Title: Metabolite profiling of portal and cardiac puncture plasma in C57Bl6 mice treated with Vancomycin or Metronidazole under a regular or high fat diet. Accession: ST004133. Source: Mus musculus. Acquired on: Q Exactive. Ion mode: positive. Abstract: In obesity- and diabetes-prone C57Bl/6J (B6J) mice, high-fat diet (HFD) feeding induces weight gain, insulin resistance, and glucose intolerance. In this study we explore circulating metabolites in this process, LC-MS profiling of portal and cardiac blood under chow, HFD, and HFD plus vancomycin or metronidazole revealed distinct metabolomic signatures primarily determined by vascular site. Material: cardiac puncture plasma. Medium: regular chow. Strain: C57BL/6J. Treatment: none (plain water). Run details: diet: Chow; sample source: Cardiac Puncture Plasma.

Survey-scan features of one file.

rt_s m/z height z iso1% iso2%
97 204.086 5.6e5 - - -
97 518.366 4.9e5 - - -
97 397.292 4.7e5 1 29 -
97 205.085 4.3e5 - - -
97 251.045 3.4e5 - - -
97 349.271 3.0e5 - - -
97 437.284 2.6e5 - - -
97 251.199 2.5e5 - - -
97 518.402 2.5e5 - - -
97 492.423 1.7e5 - - -
97 458.344 1.6e5 - - -
98 506.236 1.6e6 1 28 7
98 404.298 1.4e6 1 21 -
98 149.023 1.4e6 1 7 -
98 279.157 1.3e6 - - -
98 182.080 8.8e5 - - -
98 516.350 8.5e5 1 30 -
98 299.256 6.9e5 1 22 -
98 556.271 6.8e5 1 36 -
98 512.283 6.3e5 1 35 -
98 716.452 5.7e5 1 38 -
98 413.287 5.6e5 1 25 -
98 418.314 4.9e5 - - -
98 281.245 4.7e5 1 21 -
98 590.386 4.2e5 1 38 -
98 668.250 4.0e5 1 31 -
98 150.054 3.6e5 - - -
98 401.287 3.2e5 - - -
98 313.141 3.1e5 - - -
98 618.416 2.4e5 1 42 -
98 730.467 2.2e5 - - -
98 535.321 2.2e5 - - -
98 367.209 2.0e5 - - -
98 171.137 1.9e5 - - -
98 501.375 1.9e5 - - -
98 467.225 1.8e5 - - -
98 220.135 1.8e5 - - -
98 369.122 1.6e5 - - -
98 790.524 7.0e5 1 47 16
98 227.199 6.6e5 1 15 -
98 576.371 3.6e5 1 42 -
98 702.436 2.9e5 - - -
98 469.386 2.0e5 - - -
98 690.436 1.4e6 1 43 9
98 502.334 1.3e6 1 31 -
98 343.151 1.2e6 1 21 -
98 321.164 8.9e5 1 17 -
98 704.451 5.5e5 1 41 -
98 387.271 5.1e5 - - -
98 402.281 5.1e5 1 18 -
98 360.178 4.9e5 1 26 -
98 504.351 4.7e5 1 32 -
98 416.298 4.7e5 1 32 -
98 604.402 3.7e5 1 34 -
98 269.097 3.2e5 - - -
98 489.208 3.1e5 1 30 -
98 399.271 2.5e5 - - -
98 319.224 2.3e5 - - -
98 395.203 2.0e5 - - -
98 156.137 1.7e5 - - -
99 676.420 7.4e5 1 39 -
99 199.168 6.7e5 - - -
99 116.052 6.1e5 - - -
99 390.282 4.8e5 - - -
99 164.033 4.8e5 - - -
99 490.371 3.9e5 1 47 -
99 376.266 3.3e5 1 28 -
99 297.240 3.2e5 - - -
99 294.204 2.8e5 - - -
99 353.136 2.5e5 - - -
99 781.463 2.3e5 1 47 -
99 280.160 2.2e5 - - -
99 283.261 1.7e5 - - -
99 297.056 1.7e5 - - -
99 531.404 2.1e6 1 32 7
99 762.492 1.0e6 1 43 12
99 341.350 7.2e5 1 23 -
99 223.168 6.1e5 1 17 -
99 445.365 4.8e5 1 31 -
99 414.225 4.3e5 - - -
99 373.256 4.1e5 - - -
99 443.309 3.5e5 - - -
99 359.240 3.5e5 - - -
99 504.277 2.5e5 - - -
99 388.266 2.2e5 - - -
99 225.183 2.2e5 - - -
99 446.236 2.0e5 - - -
99 487.323 1.8e5 - - -
99 387.308 1.7e5 - - -
99 620.487 1.6e5 - - -
99 519.370 1.6e5 - - -
99 748.477 1.4e6 1 41 13
99 446.307 1.1e6 1 27 -
99 662.406 9.3e5 1 32 -
99 442.168 4.3e5 1 23 -
99 688.420 4.1e5 1 41 -
99 578.255 3.7e5 1 36 -
99 590.422 3.6e5 1 39 -
99 327.075 3.0e5 - - -
99 330.261 2.7e5 - - -
